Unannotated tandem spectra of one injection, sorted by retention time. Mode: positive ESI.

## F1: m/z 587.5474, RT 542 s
strong, 25-100% at m/z 587.550, 586.045, 558.017.
medium, 5-25% at m/z 585.471, 585.264, 583.915, 570.295, 563.366, 475.993, 413.985, 411.973, 331.949, 331.225, 325.219, 265.184, 256.137, 245.943, 244.931, 244.166, 241.940, 234.177, 233.175, 215.142, 186.126, 176.132, 175.130, 117.091, 81.031.

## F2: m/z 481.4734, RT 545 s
strong, 25-100% at m/z 481.476, 283.283, 282.282, 281.295, 243.245, 227.223, 226.218.
medium, 5-25% at m/z 479.245, 464.447, 433.354, 351.214, 300.314, 299.312, 298.135, 283.247, 254.254, 245.752, 239.174, 225.229, 225.164, 195.126, 191.176, 186.136, 175.136, 170.993, 168.075, 98.990, 90.061.

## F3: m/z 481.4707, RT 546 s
strong, 25-100% at m/z 481.470, 283.282, 282.279, 243.245, 226.217.
medium, 5-25% at m/z 479.546, 479.229, 478.401, 466.376, 417.259, 367.280, 310.314, 299.304, 291.215, 282.132, 254.266, 230.207, 227.216, 227.144, 225.229, 213.142, 203.136, 198.186, 198.165, 169.074, 149.133, 133.088, 132.828.

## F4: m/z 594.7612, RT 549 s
strong, 25-100% at m/z 310.314, 186.126, 175.134, 117.090.
medium, 5-25% at m/z 591.396, 389.253, 349.261, 331.224, 327.343, 321.755, 313.211, 311.312, 302.215, 293.199, 245.174, 244.166, 233.173, 215.146, 204.153, 195.810, 146.113, 121.069, 118.093, 108.084, 103.076, 87.044, 81.032, 79.068.

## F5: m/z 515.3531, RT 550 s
strong, 25-100% at m/z 515.354.
medium, 5-25% at m/z 513.370, 513.180, 494.479, 469.344, 440.338, 429.245, 387.203, 299.153, 291.284, 283.263, 190.900, 173.137, 143.103, 117.092, 103.075, 81.027.
weak, 0-5% at m/z 512.490, 512.372, 497.366, 477.835, 470.318, 453.360, 266.169, 223.108, 175.124, 171.010.

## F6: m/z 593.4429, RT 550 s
strong, 25-100% at m/z 590.409, 310.311, 215.149, 186.119, 175.131, 117.090.
medium, 5-25% at m/z 591.418, 591.368, 590.735, 590.562, 590.075, 433.292, 389.249, 349.255, 322.233, 311.319, 302.209, 291.217, 273.170, 233.175, 221.140, 204.155, 203.126, 177.116, 159.142, 146.111, 137.106, 81.030.

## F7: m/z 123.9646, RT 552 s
strong, 25-100% at m/z 123.964.
weak, 0-5% at m/z 122.098, 121.967, 105.952, 99.945, 83.060.

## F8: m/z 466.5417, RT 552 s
strong, 25-100% at m/z 466.535.
weak, 0-5% at m/z 463.284, 448.264, 425.728, 409.235, 393.352, 351.116, 325.363, 304.257, 302.795, 298.057, 283.175, 243.290, 242.282, 229.111, 227.185, 227.046, 222.126, 220.096, 205.201, 199.182, 191.093, 189.013, 157.092, 155.114, 145.092, 116.143, 85.091.

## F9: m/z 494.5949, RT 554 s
strong, 25-100% at m/z 453.334, 187.036.
medium, 5-25% at m/z 492.555, 475.399, 454.340, 442.803, 389.264, 358.248, 310.813, 255.127, 239.113, 188.041, 159.140, 135.120.
weak, 0-5% at m/z 437.427, 436.243, 435.222, 413.490, 402.865, 295.254, 286.951, 271.319, 251.143, 242.286, 242.173, 204.170, 203.129, 200.861.

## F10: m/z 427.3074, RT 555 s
strong, 25-100% at m/z 427.304.
medium, 5-25% at m/z 425.282, 363.310, 347.113, 271.022, 207.093, 190.904, 167.071, 164.045, 155.060, 151.074, 123.961, 108.057.
weak, 0-5% at m/z 425.384, 416.180, 408.375, 407.352, 380.396, 367.329, 367.163, 345.785, 319.298, 316.059, 233.176, 191.175, 191.073, 163.087, 157.119.

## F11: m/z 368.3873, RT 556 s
strong, 25-100% at m/z 368.391.
medium, 5-25% at m/z 350.306, 332.263, 324.320, 313.326, 309.181, 292.233, 281.251, 257.103, 239.131, 193.082, 184.172, 183.190, 177.108, 142.160, 125.096, 121.101, 107.085, 95.086.
weak, 0-5% at m/z 349.326, 229.074.

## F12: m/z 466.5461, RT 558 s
strong, 25-100% at m/z 464.475, 464.365, 464.308, 463.876, 451.277, 420.350, 407.821, 385.306, 382.332, 367.383, 353.102, 321.127, 302.964, 299.157, 257.220, 242.287, 227.174, 225.036, 214.252, 212.236, 205.075, 161.046, 160.126, 139.113, 134.081, 97.101, 89.058, 82.076.

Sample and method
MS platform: maXis
Study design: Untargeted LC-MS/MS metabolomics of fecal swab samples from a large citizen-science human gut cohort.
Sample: run type: blank
Project: AmericanGut3K dataset
Tags: Fecal
Repository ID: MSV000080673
